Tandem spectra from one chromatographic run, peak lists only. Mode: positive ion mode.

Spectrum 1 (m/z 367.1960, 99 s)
88.1128 12
89.1152 4
105.0017 1
149.0603 1
191.0379 1
219.0713 1
231.0691 1
259.1009 1
280.0957 1
322.3112 1
349.3102 1
367.1938 100

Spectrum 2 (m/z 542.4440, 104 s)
59.0607 1
215.1231 14
264.2641 1
283.2663 18
301.1449 5
483.2418 3
501.1290 2
501.1606 2
501.1811 1
504.3665 2
507.3188 2
524.3114 2
525.3218 3
525.3930 1
542.4448 100

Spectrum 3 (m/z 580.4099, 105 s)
184.0724 10
301.1420 12
302.1450 11
504.3462 5
522.3558 100
580.4063 20

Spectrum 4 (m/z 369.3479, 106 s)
59.0628 100
88.1147 22
89.1152 4
127.1117 11
225.1642 7
237.2038 29
255.1974 30
267.1562 31
282.2745 16
284.2212 8
284.2406 36
295.1622 57
301.1307 16
312.2650 32
312.2810 25
319.2661 17
323.1656 25
327.0645 51
334.2909 43
351.2823 27

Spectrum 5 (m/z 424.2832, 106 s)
57.0718 3
69.0764 3
71.0885 3
85.0253 3
89.0613 10
97.0987 2
98.9870 3
133.0852 13
155.0089 42
177.1114 4
195.1271 2
239.1500 30
253.2548 9
257.2445 5
407.2585 100
407.3355 91
424.2854 41

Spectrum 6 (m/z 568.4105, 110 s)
184.0731 26
492.3422 4
510.3582 100
568.4122 21

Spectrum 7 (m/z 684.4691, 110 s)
184.0723 17
492.3674 2
510.3561 85
532.3420 2
684.4694 100

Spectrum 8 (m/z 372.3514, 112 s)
59.0619 2
85.0287 1
109.1002 2
173.1281 2
189.1244 2
215.1400 2
227.1854 2
283.2622 62
305.2521 2
312.3212 2
323.2604 2
337.2694 4
337.3061 6
354.3776 4
355.1023 7
355.1221 5
355.1652 2
355.2170 2
355.2861 2
355.3227 8
372.3467 100

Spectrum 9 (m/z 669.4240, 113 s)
104.1083 5
267.1588 4
282.2807 5
300.2878 3
365.1739 10
365.1856 9
391.1678 10
493.3057 8
510.3508 7
529.3251 58
530.1631 7
530.3412 11
530.3702 3
531.3594 31
547.2476 5
548.2866 3
548.3245 5
549.3049 3
549.3340 5
605.5323 4
608.3246 24
609.2370 9
609.3257 100
609.3788 7
611.2977 4
633.2979 5
652.4130 4

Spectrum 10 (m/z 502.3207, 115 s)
133.1009 10
149.0923 4
153.0898 3
171.1025 3
189.1110 2
195.0026 3
337.2046 5
339.2893 13
379.3004 3
441.2374 24
443.2568 19
457.7771 2
459.2480 100
484.2732 4
485.2886 42
485.3513 2

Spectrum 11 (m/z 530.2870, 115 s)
120.9657 13
164.0075 30
358.3193 6
367.2868 47
389.3039 100
441.2419 28
487.2462 84
512.3105 23
528.5848 4
528.6345 4

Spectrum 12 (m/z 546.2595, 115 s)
133.0808 1
161.9564 1
179.9822 2
192.9574 1
221.1329 1
228.2670 1
268.2867 1
268.2991 1
268.3175 1
321.2200 2
367.2928 1
444.2137 2
449.3902 1
457.2087 8
466.4098 2
486.2822 1
487.2786 2
487.2892 1
500.2348 1
503.2068 4
503.2269 5
518.2640 2
518.2879 1
529.3894 7
546.2623 100

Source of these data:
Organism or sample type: Mus musculus
Treatment: high-fat diet plus streptozotocin
Time: 24 weeks of age
Material: dorsal root ganglia
Strain: C57BL/6
Title: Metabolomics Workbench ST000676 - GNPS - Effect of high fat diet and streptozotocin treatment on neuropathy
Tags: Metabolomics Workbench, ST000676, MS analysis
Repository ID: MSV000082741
